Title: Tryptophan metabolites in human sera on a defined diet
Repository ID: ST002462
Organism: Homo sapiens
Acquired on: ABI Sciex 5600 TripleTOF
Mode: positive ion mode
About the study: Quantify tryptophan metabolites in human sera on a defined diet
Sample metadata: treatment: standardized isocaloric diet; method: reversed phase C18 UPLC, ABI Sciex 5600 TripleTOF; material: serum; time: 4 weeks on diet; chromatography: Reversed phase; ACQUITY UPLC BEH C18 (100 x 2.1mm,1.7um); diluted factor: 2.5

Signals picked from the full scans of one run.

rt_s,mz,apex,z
748,461.327,1.2e3,-
748,447.345,1.2e3,1
748,478.383,9.1e2,-
750,172.186,9.4e3,-
750,242.237,5.1e3,1
750,264.222,5.0e3,-
754,325.234,3.4e4,-
754,285.237,2.7e4,-
754,303.250,1.4e4,-
754,338.304,4.5e3,1
754,429.297,3.7e3,1
754,469.295,3.2e3,1
754,316.318,1.9e3,1
754,236.225,1.4e3,-
754,298.306,1.4e3,-
754,347.220,1.0e3,-
757,276.223,3.7e3,-
757,294.276,3.1e3,-
757,381.355,1.5e3,-
757,457.326,1.0e3,-
759,403.338,2.5e3,-
761,339.215,5.6e3,-
761,257.202,2.3e3,-
764,251.154,9.5e3,-
764,209.138,7.0e3,-
764,439.280,5.5e3,-
764,417.295,4.7e3,1
766,483.312,3.1e3,-
766,411.282,2.4e3,-
766,229.168,1.5e3,-
768,443.316,3.8e3,1
768,241.205,2.3e3,-
768,371.285,2.1e3,-
768,324.326,1.6e3,-
768,364.323,1.3e3,-
768,378.282,1.0e3,1
771,383.283,1.2e4,-
771,424.391,3.6e3,-
773,54.012,1.6e4,-
773,463.286,7.4e3,-
773,338.304,4.8e3,-
773,252.259,1.4e3,-
773,337.291,1.3e3,-
773,280.293,1.1e3,-
775,271.271,5.6e3,-
775,401.346,2.6e3,-
775,356.391,2.2e3,-
775,461.359,1.9e3,1
775,292.258,1.6e3,-
777,395.371,3.6e3,1
777,332.368,1.8e3,-
777,329.267,1.2e3,-
777,387.239,9.0e2,-
780,409.221,1.4e4,-
782,497.329,1.2e4,1
782,256.254,1.1e4,1
782,339.252,9.9e3,1
782,457.331,7.0e3,1
782,299.255,6.9e3,-
782,278.239,6.8e3,-
782,267.186,2.3e3,-
782,432.312,2.3e3,-
782,475.344,1.6e3,-
782,492.369,1.1e3,-
782,239.225,9.4e2,-
784,415.259,3.3e3,1
784,437.243,2.5e3,-
784,357.342,2.4e3,-
784,268.256,9.1e2,1
787,336.288,5.8e3,-
787,195.121,5.3e3,-
787,167.086,4.3e3,1
787,296.290,2.8e3,1
787,314.303,2.7e3,1
787,60.048,1.7e3,-
787,290.240,9.7e2,-
789,186.204,4.8e3,-
789,425.302,3.3e3,1
789,437.348,2.3e3,1
789,415.365,2.0e3,-
789,385.301,1.5e3,-
789,249.209,1.1e3,-
789,447.327,9.9e2,-
789,254.275,9.6e2,-
789,353.233,8.8e2,-
791,468.362,1.4e4,-
796,380.298,3.8e4,-
796,431.374,2.0e3,-
796,397.303,9.3e2,-
798,467.315,2.1e4,-
798,489.362,1.2e3,-
798,337.141,9.1e2,-
800,468.361,6.0e4,-
800,257.202,2.2e4,-
800,278.278,2.0e4,1
800,318.275,1.1e4,1
800,491.352,3.2e3,-
800,279.188,2.4e3,-
800,261.249,2.3e3,1
800,171.117,9.7e2,-
